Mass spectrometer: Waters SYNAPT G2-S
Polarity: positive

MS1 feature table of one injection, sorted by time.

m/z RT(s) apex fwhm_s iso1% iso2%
822.535 789 6.1e3 36 - -
637.407 789 5.1e3 30 - -
455.261 789 2.5e3 8 - -
635.128 789 2.3e3 11 - -
635.384 789 2.1e3 15 - -
776.575 789 2.0e3 6 - -
832.569 789 1.9e3 15 - -
508.374 789 1.7e3 7 - -
717.596 789 1.4e3 16 - -
739.516 790 2.8e3 20 - -
643.415 790 2.7e3 13 - -
846.532 790 2.5e3 39 - -
731.525 790 2.0e3 19 - -
225.160 790 1.9e3 97 - -
636.128 790 1.7e3 9 - -
242.285 790 1.5e3 69 - -
721.470 790 1.2e3 14 - -
441.325 790 1.1e3 10 - -
861.614 790 8.5e2 12 - -
299.257 791 5.9e3 5 - -
661.414 791 3.9e3 12 51 -
285.132 791 2.2e3 43 - -
396.170 791 1.9e3 24 - -
553.382 792 3.2e3 11 - -
718.545 792 2.3e3 12 - -
730.569 792 1.6e3 17 61 -
619.373 792 1.6e3 6 - -
717.531 792 1.5e3 16 - -
661.466 792 1.4e3 7 - -
467.251 792 1.2e3 12 - -
621.162 792 1.1e3 9 - -
487.192 792 1.1e3 10 - -
635.989 792 9.6e2 5 - -
381.224 793 6.7e3 4 - -
299.222 793 5.1e3 7 - -
355.282 793 3.7e3 19 - -
761.576 793 3.4e3 7 - -
834.606 793 2.4e3 18 - -
725.535 793 2.2e3 9 - -
791.483 793 2.0e3 11 - -
642.528 793 2.0e3 8 - -
716.530 793 2.0e3 13 - -
483.343 793 1.6e3 24 - -
723.492 793 1.6e3 11 - -
722.511 793 1.4e3 10 - -
537.362 793 1.3e3 15 - -
608.392 793 1.2e3 14 - -
737.459 793 8.2e2 8 - -
551.322 794 6.2e3 9 - -
723.538 794 5.8e3 19 - -
478.327 794 2.1e3 59 - -
739.500 794 1.8e3 27 - -
661.483 794 1.8e3 13 - -
740.505 794 1.5e3 12 - -
510.393 794 1.5e3 5 - -
786.474 794 1.2e3 15 - -
479.330 794 1.2e3 10 - -
612.181 795 4.4e3 33 - -
756.538 795 3.0e3 11 - -
717.586 795 2.8e3 31 - -
781.560 795 2.4e3 10 - -
811.607 795 1.8e3 12 - -
709.555 795 1.6e3 6 - -
635.487 795 1.3e3 17 - -
523.598 795 1.3e3 15 - -
370.296 795 1.0e3 31 - -
387.309 796 5.1e3 5 - -
507.338 796 3.4e3 5 - -
443.277 796 3.2e3 6 - -
551.305 796 3.0e3 5 - -
681.457 796 2.1e3 10 - -
283.262 796 2.0e3 94 - -
747.561 796 2.0e3 36 - -
702.533 796 1.7e3 16 71 -
704.584 796 1.5e3 32 - -
690.517 796 1.4e3 13 - -
767.347 796 1.4e3 15 - -
697.427 796 1.3e3 7 - -
567.302 796 1.2e3 10 - -
255.232 796 1.2e3 6 - -
598.487 796 9.4e2 10 - -
774.525 796 9.1e2 6 - -
735.567 797 3.8e3 15 27 -
690.542 797 3.3e3 30 36 -
599.510 797 1.3e3 7 - -
545.074 797 1.3e3 8 - -
669.446 797 1.3e3 12 - -
380.222 797 1.3e3 14 - -
708.447 797 1.3e3 21 - -
439.342 797 1.1e3 11 - -
764.518 797 1.1e3 13 - -
721.560 797 9.8e2 19 - -
563.305 797 9.6e2 12 - -
401.341 798 6.2e3 10 22 -
746.567 798 5.4e3 30 42 -
489.055 798 4.6e3 4 42 -
746.485 798 2.3e3 25 - -
642.517 798 1.9e3 23 - -
738.502 798 1.8e3 35 - -
149.024 798 1.8e3 10 - -
607.382 798 1.5e3 20 - -
737.450 798 1.3e3 8 - -
301.142 798 1.2e3 5 - -
341.265 798 9.1e2 7 - -
811.582 798 7.5e2 6 - -
662.606 800 4.3e3 8 53 -
739.512 800 3.1e3 6 - -
267.206 800 1.4e3 22 - -
848.533 800 1.1e3 8 - -
629.533 800 1.1e3 11 - -
647.393 800 1.1e3 6 - -
215.127 800 9.8e2 15 - -
219.174 800 8.5e2 14 - -
255.170 801 3.6e3 77 - -
744.554 801 3.0e3 18 - -
409.271 801 2.6e3 7 - -
614.483 801 2.5e3 8 - -
677.414 801 1.2e3 9 - -
399.252 801 1.2e3 10 - -
261.131 801 9.7e2 17 - -
327.225 802 6.8e3 40 20 -
337.235 802 2.3e3 11 - -
762.582 802 2.1e3 22 - -
635.392 802 1.7e3 9 - -
796.498 802 1.7e3 8 - -
591.384 802 1.7e3 8 - -
721.476 802 1.6e3 6 - -
600.508 802 1.6e3 21 - -
740.532 802 1.5e3 7 - -
357.299 803 3.8e3 4 - -
341.200 803 3.3e3 7 - -
481.326 803 3.2e3 28 - -
307.264 803 2.3e3 11 - -
823.526 803 2.2e3 10 - -
521.381 803 2.0e3 24 - -
397.298 803 1.9e3 10 - -
583.396 803 1.7e3 32 - -
609.349 803 1.6e3 7 - -
745.465 803 1.6e3 16 - -
651.432 803 1.5e3 15 - -
677.476 803 1.5e3 14 - -
613.405 803 1.5e3 12 - -
467.309 803 1.4e3 21 - -
723.482 803 1.3e3 15 - -
873.555 803 1.1e3 13 - -
722.500 803 1.1e3 4 - -
712.530 803 1.1e3 9 - -
415.036 803 1.0e3 12 - -
593.375 804 6.6e3 6 27 -
451.315 804 4.2e3 9 - -
565.341 804 4.0e3 6 40 -
526.430 804 3.2e3 4 - -
366.207 804 3.1e3 135 - -
355.321 804 3.0e3 6 - -
828.557 804 2.6e3 17 71 -
311.196 804 2.1e3 61 - -
692.615 804 2.0e3 12 - -
848.549 804 1.7e3 26 - -
771.523 804 1.6e3 8 - -
382.224 804 1.6e3 7 - -
618.154 804 1.3e3 8 - -
341.304 804 1.3e3 22 - -
395.252 804 1.3e3 11 - -
762.502 804 1.3e3 24 - -
481.284 804 1.2e3 23 - -
505.084 804 1.0e3 6 - -
285.242 804 9.9e2 6 - -
761.454 805 1.9e3 21 - -
870.542 805 1.8e3 13 - -
374.188 805 1.8e3 46 - -
619.374 805 1.7e3 11 - -
396.170 805 1.7e3 60 - -
794.511 805 1.6e3 15 - -
847.550 805 1.6e3 8 - -
583.388 805 1.5e3 9 - -
487.360 805 1.2e3 5 - -
521.290 805 1.0e3 9 - -
343.196 805 9.6e2 7 - -
411.284 806 4.1e3 19 - -
778.535 806 4.0e3 18 44 -
329.244 806 3.3e3 25 - -
409.243 806 2.7e3 60 - -
654.602 806 2.7e3 9 - -
834.608 806 2.5e3 12 - -
725.560 806 1.9e3 15 - -
619.146 806 1.6e3 30 - -
661.410 806 1.3e3 8 - -
824.542 806 1.2e3 14 - -
451.282 807 5.5e3 10 28 -
691.510 807 2.8e3 23 47 -
854.561 807 2.6e3 23 - -
744.550 807 2.2e3 27 67 -
771.498 807 2.1e3 10 - -
377.325 807 1.9e3 9 - -
742.486 807 1.7e3 13 - -
372.346 807 1.6e3 23 - -
365.106 807 1.6e3 5 - -
443.333 807 1.5e3 5 - -
380.224 807 1.3e3 23 - -
399.276 807 1.3e3 15 - -
